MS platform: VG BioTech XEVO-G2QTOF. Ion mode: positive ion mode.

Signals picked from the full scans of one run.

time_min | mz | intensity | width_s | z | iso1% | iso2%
12.76 | 125.972 | 2.6e3 | 1 | - | - | -
12.76 | 143.982 | 2.1e3 | 1 | - | - | -
12.76 | 967.535 | 1.8e3 | 1 | - | - | -
12.76 | 131.533 | 1.5e3 | 1 | - | - | -
12.76 | 111.020 | 3.5e4 | 1 | - | - | -
12.76 | 954.607 | 6.4e3 | 1 | 1 | 62 | 23
12.76 | 975.542 | 6.4e3 | 1 | 1 | 60 | -
12.76 | 90.508 | 6.2e3 | 1 | - | - | -
12.76 | 111.521 | 3.9e3 | 1 | - | - | -
12.76 | 959.566 | 3.3e3 | 1 | 1 | 51 | 19
12.76 | 947.512 | 2.5e3 | 1 | - | - | -
12.76 | 91.505 | 2.4e3 | 1 | - | - | -
12.76 | 112.519 | 2.4e3 | 1 | - | - | -
12.76 | 953.559 | 2.2e3 | 1 | - | - | -
12.76 | 969.557 | 2.2e3 | 1 | 1 | 22 | -
12.76 | 98.961 | 1.8e3 | 1 | - | - | -
12.76 | 217.995 | 1.4e3 | 1 | - | - | -
12.76 | 932.629 | 1.3e3 | 1 | 1 | 55 | -
12.76 | 101.965 | 1.3e3 | 1 | - | - | -
12.77 | 196.063 | 7.3e3 | 1 | - | - | -
12.77 | 116.070 | 2.3e3 | 1 | - | - | -
12.77 | 381.079 | 1.9e3 | 1 | - | - | -
12.77 | 991.529 | 1.6e3 | 1 | 1 | 33 | -
12.77 | 926.583 | 1.4e3 | 1 | 1 | 81 | -
12.77 | 756.554 | 1.7e4 | 1 | 1 | 46 | -
12.77 | 758.568 | 8.9e3 | 1 | - | - | -
12.77 | 782.568 | 8.9e3 | 1 | 1 | 46 | -
12.77 | 780.552 | 7.7e3 | 1 | 1 | 39 | -
12.77 | 524.370 | 5.9e3 | 1 | 1 | 30 | -
12.77 | 778.535 | 5.1e3 | 1 | 1 | 38 | -
12.77 | 613.482 | 5.0e3 | 2 | 1 | 43 | -
12.77 | 732.557 | 1.4e3 | 1 | - | - | -
12.77 | 223.989 | 4.0e3 | 3 | - | - | -
12.77 | 585.451 | 2.0e3 | 1 | 1 | 32 | -
12.77 | 178.990 | 1.7e3 | 1 | 1 | 23 | -
12.77 | 611.468 | 1.3e3 | 1 | 1 | 46 | -
12.77 | 130.050 | 1.7e3 | 2 | - | - | -
12.77 | 564.269 | 1.6e3 | 1 | 2 | 63 | -
12.77 | 646.294 | 1.2e3 | 1 | 2 | 53 | -
12.77 | 178.991 | 1.8e3 | 4 | 1 | 22 | -
12.77 | 759.564 | 1.3e3 | 1 | - | - | -
12.78 | 182.962 | 2.7e3 | 3 | 1 | 17 | -
12.78 | 497.257 | 2.3e3 | 2 | 2 | 48 | -
12.78 | 335.257 | 1.5e3 | 2 | 1 | 21 | -
12.78 | 335.151 | 3.5e3 | 2 | 1 | 22 | -
12.78 | 659.361 | 2.6e3 | 2 | 1 | 27 | -
12.78 | 645.293 | 1.7e3 | 1 | 2 | 47 | -
12.78 | 498.263 | 1.5e3 | 1 | 1 | 23 | -
12.78 | 502.327 | 1.4e3 | 2 | 1 | 30 | -
12.78 | 478.330 | 2.7e3 | 2 | 1 | 25 | -
12.78 | 156.991 | 2.3e3 | 2 | - | - | -
12.78 | 91.505 | 1.5e3 | 1 | - | - | -
12.78 | 137.964 | 1.5e3 | 3 | - | - | -
12.78 | 145.954 | 1.4e3 | 1 | - | - | -
12.78 | 486.262 | 1.2e3 | 2 | 2 | 48 | -
12.79 | 195.994 | 1.4e3 | 2 | - | - | -
12.87 | 110.020 | 2.5e3 | 4 | - | - | -
12.87 | 182.985 | 2.5e3 | 6 | - | - | -
12.89 | 253.909 | 1.2e3 | 3 | - | - | -
12.90 | 282.911 | 2.6e3 | 4 | - | - | -
12.90 | 258.887 | 2.2e3 | 3 | - | - | -
12.90 | 254.916 | 2.4e3 | 3 | - | - | -
12.91 | 241.884 | 2.9e3 | 4 | 1 | 22 | -
12.95 | 154.990 | 3.4e3 | 14 | 1 | 8 | 11
12.96 | 182.985 | 5.6e3 | 24 | - | - | -
12.96 | 110.020 | 2.5e3 | 8 | - | - | -
12.97 | 199.988 | 1.2e3 | 10 | - | - | -
12.98 | 169.978 | 3.0e3 | 13 | - | - | -
13.00 | 130.967 | 4.8e3 | 18 | - | - | -
13.00 | 128.951 | 2.8e3 | 22 | - | - | -
13.00 | 171.993 | 2.3e3 | 14 | - | - | -
13.01 | 158.961 | 1.0e4 | 21 | - | - | -
13.03 | 186.956 | 3.7e3 | 26 | 1 | 12 | -
13.09 | 113.964 | 2.4e3 | 31 | - | - | -
13.21 | 141.959 | 5.2e3 | 58 | 1 | 6 | -
14.47 | 186.957 | 1.4e3 | 5 | - | - | -
